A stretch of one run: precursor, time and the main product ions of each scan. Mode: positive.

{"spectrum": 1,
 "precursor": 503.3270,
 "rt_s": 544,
 "peaks": [[99.049,3005],[246.209,1985],[251.053,10000],[252.030,2590],[252.058,1929],[297.792,2041],[336.347,1815],[373.225,1740],[390.268,2098],[501.358,2117]]}

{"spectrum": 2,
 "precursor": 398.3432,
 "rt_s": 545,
 "peaks": [[165.982,2267],[166.987,3062],[199.971,10000],[200.968,1771],[201.958,1724],[204.143,1573],[260.207,2957],[299.239,1715],[316.271,1837],[398.345,9468]]}

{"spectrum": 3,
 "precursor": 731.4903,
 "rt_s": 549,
 "peaks": [[149.135,1309],[213.049,828],[229.091,1097],[589.408,736],[589.522,8081],[590.523,2681],[591.522,835],[637.464,10000],[638.465,3774],[728.490,722]]}

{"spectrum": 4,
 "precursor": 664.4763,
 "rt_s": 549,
 "peaks": [[234.146,1659],[303.235,1682],[324.136,1495],[380.207,1829],[440.229,2500],[552.349,5889],[553.357,2441],[662.496,1793],[662.538,1449],[664.484,10000]]}

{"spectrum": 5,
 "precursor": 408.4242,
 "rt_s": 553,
 "peaks": [[114.091,1268],[163.144,1141],[167.887,1268],[167.994,10000],[169.991,2281],[191.182,1588],[199.964,4338],[247.240,1973],[282.279,1599],[406.224,7612]]}

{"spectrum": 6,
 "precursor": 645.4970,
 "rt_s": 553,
 "peaks": [[115.086,1986],[177.089,10000],[178.088,1343],[190.120,1058],[193.119,3357],[265.176,2101],[304.156,908],[309.202,1360],[337.228,1565],[378.227,1632]]}

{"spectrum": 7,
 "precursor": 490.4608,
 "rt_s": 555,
 "peaks": [[182.165,826],[182.193,2018],[252.237,1589],[284.295,10000],[285.303,1945],[364.320,783],[364.360,3298],[365.367,1630],[420.426,5239],[421.424,1108]]}

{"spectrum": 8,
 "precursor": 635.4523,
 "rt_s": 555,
 "peaks": [[137.066,1719],[501.264,3533],[502.274,1494],[521.295,1151],[521.329,1127],[521.419,902],[523.327,3030],[617.496,1057],[633.428,4290],[635.458,10000]]}

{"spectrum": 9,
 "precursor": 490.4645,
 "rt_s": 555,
 "peaks": [[107.091,338],[182.194,3040],[252.233,1954],[284.295,10000],[285.299,1906],[364.354,483],[365.367,419],[420.415,3230],[421.422,1250],[490.462,474]]}

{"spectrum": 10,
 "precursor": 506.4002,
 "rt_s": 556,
 "peaks": [[98.978,573],[121.103,580],[159.114,634],[251.012,620],[251.047,3499],[394.267,668],[396.131,681],[424.325,1031],[503.308,634],[506.399,10000]]}

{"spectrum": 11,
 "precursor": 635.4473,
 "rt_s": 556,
 "peaks": [[135.119,1757],[137.066,1769],[409.192,2759],[521.292,4253],[521.375,1864],[522.323,4121],[523.310,1924],[633.426,10000],[633.534,2007],[635.442,7490]]}

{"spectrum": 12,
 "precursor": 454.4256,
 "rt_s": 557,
 "peaks": [[97.079,1324],[111.049,1273],[114.083,1509],[149.136,1201],[191.184,2382],[209.198,3706],[210.202,1068],[226.223,10000],[226.256,1920],[244.233,2588]]}

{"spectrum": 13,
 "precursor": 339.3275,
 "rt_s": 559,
 "peaks": [[102.097,1454],[105.073,770],[121.103,802],[123.116,1006],[139.111,849],[256.191,873],[256.264,10000],[257.226,959],[257.271,4653],[337.129,786]]}

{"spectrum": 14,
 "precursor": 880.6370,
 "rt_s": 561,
 "peaks": [[231.175,6494],[238.181,10000],[298.279,4146],[318.203,3162],[394.230,7534],[422.269,4131],[625.457,6753],[749.546,3433],[878.580,4031],[880.626,4260]]}

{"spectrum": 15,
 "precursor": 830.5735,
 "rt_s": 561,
 "peaks": [[295.127,831],[306.176,1658],[334.158,773],[658.461,868],[769.570,934],[770.566,2683],[771.555,851],[772.557,745],[828.574,1703],[830.581,10000]]}

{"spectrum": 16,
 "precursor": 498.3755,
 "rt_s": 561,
 "peaks": [[103.058,634],[109.106,655],[129.073,3987],[137.044,5112],[138.045,1230],[139.041,718],[207.119,10000],[208.117,1526],[241.114,2803],[325.256,829]]}

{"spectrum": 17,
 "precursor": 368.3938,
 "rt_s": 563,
 "peaks": [[130.164,2695],[256.271,1155],[284.295,10000],[285.299,2529],[286.276,854],[306.363,690],[312.335,1572],[313.315,1100],[366.372,1775],[366.387,2158]]}

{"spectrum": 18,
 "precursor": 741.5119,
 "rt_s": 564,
 "peaks": [[95.092,3840],[197.076,10000],[197.092,7999],[261.118,4841],[263.126,4400],[308.161,4082],[309.151,3936],[632.412,4205],[684.490,4964],[701.433,3887]]}

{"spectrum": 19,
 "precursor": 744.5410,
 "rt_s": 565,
 "peaks": [[197.096,5420],[308.161,4359],[572.399,7691],[632.416,4559],[684.449,4608],[685.560,5602],[741.463,4492],[741.520,5718],[742.462,10000],[742.576,8801]]}

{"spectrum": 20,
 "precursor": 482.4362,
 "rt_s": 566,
 "peaks": [[99.899,335],[109.085,317],[198.213,9014],[198.233,10000],[199.190,814],[199.217,1503],[200.246,393],[244.173,320],[244.240,1550],[245.234,570]]}

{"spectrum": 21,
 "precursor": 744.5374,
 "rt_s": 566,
 "peaks": [[290.139,497],[308.152,1237],[572.392,881],[632.388,572],[684.509,1852],[685.503,847],[685.547,448],[741.506,890],[742.489,1404],[744.528,10000]]}

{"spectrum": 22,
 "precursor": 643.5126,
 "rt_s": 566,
 "peaks": [[191.161,956],[211.067,1320],[321.263,915],[352.319,963],[358.289,1123],[389.275,1367],[391.245,945],[391.294,1099],[535.329,927],[643.518,10000]]}

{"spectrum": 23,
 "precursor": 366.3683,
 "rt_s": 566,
 "peaks": [[102.093,561],[107.087,467],[130.162,506],[136.115,459],[199.968,1144],[284.301,10000],[285.300,2028],[312.317,533],[364.357,537],[366.370,1074]]}

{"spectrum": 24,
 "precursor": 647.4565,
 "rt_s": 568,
 "peaks": [[115.089,10000],[211.064,9268],[352.293,1927],[363.172,2834],[475.311,4897],[535.341,4138],[587.441,2920],[644.516,2064],[645.502,2162],[647.461,8452]]}

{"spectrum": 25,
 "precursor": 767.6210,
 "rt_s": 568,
 "peaks": [[157.119,3857],[244.150,2323],[262.135,2688],[288.124,2444],[308.144,10000],[579.354,2747],[719.455,2769],[719.560,3899],[719.622,2727],[720.535,4202]]}

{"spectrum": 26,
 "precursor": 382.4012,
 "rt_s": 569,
 "peaks": [[130.155,8020],[130.163,9026],[136.071,4427],[142.129,3274],[170.017,4066],[215.127,3560],[270.269,6295],[326.360,10000],[327.329,4101],[380.376,7880]]}

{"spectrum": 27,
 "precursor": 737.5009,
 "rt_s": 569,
 "peaks": [[95.095,8656],[135.118,7580],[239.097,6384],[244.126,6308],[306.165,7733],[308.152,10000],[308.205,6116],[575.418,8503],[575.461,9266],[735.572,8074]]}

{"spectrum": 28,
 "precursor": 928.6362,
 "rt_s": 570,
 "peaks": [[349.174,5090],[628.358,7133],[672.384,9068],[673.396,4981],[673.433,6613],[675.526,5312],[815.545,5833],[815.582,5501],[847.660,6429],[869.652,10000]]}

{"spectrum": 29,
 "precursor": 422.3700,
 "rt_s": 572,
 "peaks": [[123.123,3403],[134.095,10000],[134.110,5633],[240.250,2380],[256.273,2802],[267.262,2832],[274.260,2922],[336.251,4007],[336.273,4671],[337.311,2560]]}

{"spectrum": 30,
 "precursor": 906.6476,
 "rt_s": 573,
 "peaks": [[159.122,6011],[264.182,4009],[264.211,4548],[265.217,4548],[333.216,4412],[402.253,6226],[420.245,10000],[903.097,4199],[903.174,6665],[903.592,6187]]}

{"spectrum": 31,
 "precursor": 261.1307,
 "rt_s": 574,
 "peaks": [[151.057,8173],[178.178,7300],[188.122,10000],[192.856,4783],[228.886,5651],[245.121,7912],[259.127,6693]]}

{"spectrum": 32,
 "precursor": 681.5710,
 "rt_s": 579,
 "peaks": [[115.087,10000],[116.068,1481],[116.090,1583],[349.279,3901],[367.289,2467],[368.276,1481],[385.298,6406],[386.309,1953],[403.310,3062],[681.566,6279]]}

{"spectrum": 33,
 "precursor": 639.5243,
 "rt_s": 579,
 "peaks": [[115.091,10000],[116.072,4465],[116.088,2805],[121.102,2776],[321.203,2323],[321.252,3303],[357.216,2505],[357.290,2654],[403.332,2791],[636.454,2881]]}

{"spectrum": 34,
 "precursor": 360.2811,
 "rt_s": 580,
 "peaks": [[147.919,10000],[162.037,6061],[163.152,8081],[190.116,4809],[218.098,5384],[230.074,7980],[243.742,4425],[244.126,6829],[269.296,7116],[358.189,7694]]}

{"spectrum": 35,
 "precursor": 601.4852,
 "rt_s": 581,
 "peaks": [[99.047,301],[106.014,494],[115.086,298],[167.972,308],[345.253,1309],[359.296,402],[372.977,314],[373.284,10000],[374.285,1833],[558.418,301]]}

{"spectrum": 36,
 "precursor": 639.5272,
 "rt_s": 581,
 "peaks": [[115.086,10000],[116.076,2240],[321.255,1985],[340.242,1949],[357.275,2996],[358.282,2222],[375.274,2859],[385.305,3369],[386.285,2286],[639.533,7886]]}

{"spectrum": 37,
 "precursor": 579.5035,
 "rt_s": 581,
 "peaks": [[113.069,1368],[115.054,1202],[115.088,10000],[141.068,1777],[237.213,798],[237.234,839],[333.253,1055],[333.286,1924],[334.295,879],[351.302,5186]]}

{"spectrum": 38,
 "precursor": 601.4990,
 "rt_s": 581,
 "peaks": [[133.984,688],[173.096,771],[240.155,813],[257.208,821],[345.265,2405],[373.143,854],[373.297,10000],[374.251,1202],[374.307,3318],[451.456,780]]}

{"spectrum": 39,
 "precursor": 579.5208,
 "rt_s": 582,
 "peaks": [[115.083,10000],[123.124,1486],[141.080,3330],[219.193,1671],[333.267,2166],[333.313,1980],[351.265,1869],[351.317,2920],[369.312,1844],[369.344,1659]]}

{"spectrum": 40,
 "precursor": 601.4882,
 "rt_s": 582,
 "peaks": [[109.080,798],[115.093,1184],[116.078,825],[269.968,870],[275.132,834],[341.273,879],[373.307,4924],[374.275,1229],[532.544,852],[601.495,10000]]}

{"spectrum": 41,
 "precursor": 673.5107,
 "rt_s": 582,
 "peaks": [[137.075,2666],[177.084,10000],[177.118,4116],[193.121,5137],[265.172,1392],[265.216,1469],[337.216,3208],[337.251,3242],[497.386,1503],[671.521,1333]]}

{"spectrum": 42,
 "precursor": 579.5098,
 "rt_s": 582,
 "peaks": [[115.084,10000],[141.045,1671],[237.241,2629],[253.158,1626],[305.282,2856],[333.254,2142],[345.173,1595],[351.324,2812],[576.453,2097],[577.437,2615]]}

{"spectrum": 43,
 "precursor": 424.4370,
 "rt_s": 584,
 "peaks": [[109.111,680],[139.089,628],[148.116,761],[243.201,968],[256.259,10000],[257.265,3237],[422.199,776],[422.362,2468],[422.412,1042],[424.443,1301]]}

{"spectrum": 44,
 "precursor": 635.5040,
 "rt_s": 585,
 "peaks": [[115.084,8716],[115.094,10000],[116.066,3706],[137.066,5840],[321.256,2712],[357.282,3313],[385.298,3540],[521.323,2712],[617.509,2981],[633.482,3208]]}

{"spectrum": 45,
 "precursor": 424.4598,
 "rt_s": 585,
 "peaks": [[154.929,590],[165.112,562],[256.163,583],[256.259,10000],[256.314,1770],[257.244,1146],[257.278,1729],[257.313,809],[422.372,1138],[422.416,850]]}

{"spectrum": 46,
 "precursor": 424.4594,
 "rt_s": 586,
 "peaks": [[102.088,1216],[106.062,1804],[243.132,647],[251.146,735],[256.262,10000],[257.260,4265],[284.311,804],[337.278,627],[355.313,892],[422.401,961]]}

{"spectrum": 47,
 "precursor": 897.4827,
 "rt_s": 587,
 "peaks": [[163.113,3191],[563.225,10000],[564.231,4521],[619.273,6050],[619.319,2520],[620.292,2410],[620.332,1925],[675.315,3420],[675.347,2861],[676.355,2773]]}

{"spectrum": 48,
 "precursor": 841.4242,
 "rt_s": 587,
 "peaks": [[107.051,5991],[149.049,2382],[163.093,2229],[219.174,2522],[415.191,1782],[552.340,1630],[563.229,10000],[564.225,3120],[619.290,7241],[620.301,2952]]}

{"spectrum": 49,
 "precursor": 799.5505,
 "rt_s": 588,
 "peaks": [[213.057,813],[214.050,355],[228.077,570],[229.080,1092],[281.106,280],[705.395,641],[705.528,10000],[706.529,6670],[707.548,1105],[781.581,388]]}

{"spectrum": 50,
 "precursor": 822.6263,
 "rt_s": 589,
 "peaks": [[190.061,4050],[205.096,3228],[253.037,3213],[712.541,3181],[731.501,3369],[745.506,10000],[746.515,3418],[746.562,3181],[759.537,3877],[820.580,3323]]}

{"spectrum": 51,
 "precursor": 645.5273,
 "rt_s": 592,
 "peaks": [[95.080,952],[137.057,768],[137.076,825],[182.110,754],[253.273,782],[337.242,853],[391.290,789],[533.464,775],[642.544,1276],[645.524,10000]]}

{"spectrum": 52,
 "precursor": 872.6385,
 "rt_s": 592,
 "peaks": [[318.156,703],[362.162,518],[363.161,717],[378.171,500],[700.440,514],[700.484,681],[812.626,1195],[813.619,541],[870.633,780],[872.630,10000]]}

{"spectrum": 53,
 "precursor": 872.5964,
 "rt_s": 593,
 "peaks": [[362.157,10000],[363.167,4489],[378.168,3376],[435.275,3376],[547.473,3056],[700.465,3790],[761.403,3120],[812.598,8951],[813.579,4361],[870.599,7135]]}

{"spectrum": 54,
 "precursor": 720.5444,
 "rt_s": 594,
 "peaks": [[191.142,1660],[278.160,2050],[324.138,2152],[436.259,2003],[436.300,1466],[454.266,1466],[496.292,2180],[548.393,1855],[608.425,6431],[720.544,10000]]}

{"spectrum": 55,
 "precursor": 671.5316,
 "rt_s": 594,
 "peaks": [[115.086,185],[137.069,395],[141.063,93],[193.056,97],[385.299,147],[389.275,1527],[390.262,251],[390.281,280],[441.323,184],[671.531,10000]]}

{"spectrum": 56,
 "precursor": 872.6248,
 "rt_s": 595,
 "peaks": [[260.168,3558],[344.134,4627],[362.151,7989],[363.158,4173],[593.286,5726],[700.469,4045],[811.581,4336],[812.588,10000],[870.557,7213],[870.619,6374]]}

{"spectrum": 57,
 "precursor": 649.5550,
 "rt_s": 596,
 "peaks": [[115.086,10000],[141.071,887],[235.207,775],[321.290,624],[349.256,1411],[349.289,1720],[369.299,658],[385.219,622],[385.275,1984],[385.319,1536]]}

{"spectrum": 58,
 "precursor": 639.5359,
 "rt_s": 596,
 "peaks": [[115.097,8315],[116.053,2686],[116.083,4358],[174.101,2568],[322.238,4033],[349.282,2400],[357.282,4424],[368.273,2932],[385.317,4578],[639.537,10000]]}

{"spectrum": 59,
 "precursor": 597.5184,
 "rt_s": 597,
 "peaks": [[95.093,2174],[115.086,10000],[159.078,2109],[237.202,2834],[333.285,2625],[351.281,3672],[353.294,1997],[369.269,2849],[369.331,1901],[429.262,1981]]}

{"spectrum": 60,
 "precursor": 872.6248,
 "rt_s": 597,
 "peaks": [[323.122,5852],[533.225,6551],[593.271,6684],[593.304,9607],[593.364,5852],[812.527,6071],[812.659,6245],[813.610,6245],[813.663,5505],[870.685,10000]]}

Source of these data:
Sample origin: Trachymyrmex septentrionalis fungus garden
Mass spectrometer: maXis
Study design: Fungus gardens of the ant Trachymyrmex septentrionalis were extracted and profiled by LC-MS/MS for metabolomics. Samples are numbered fungus garden extracts with no explicit treatment groups, alongside methanol blanks and standard mixes.
Preparation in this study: Fungus garden extracted with DCM:MeOH 2:1; UPLC on Kinetex 1.7 um C18 column (50x2.1 mm) with maXis Q-TOF (Bruker) ESI MS/MS.
Extract: DCM:MeOH 2:1
Material: fungus garden
Method: C18 UHPLC, maXis Q-TOF ESI
Project: 20180213 NSF FGA metadata MassIVE
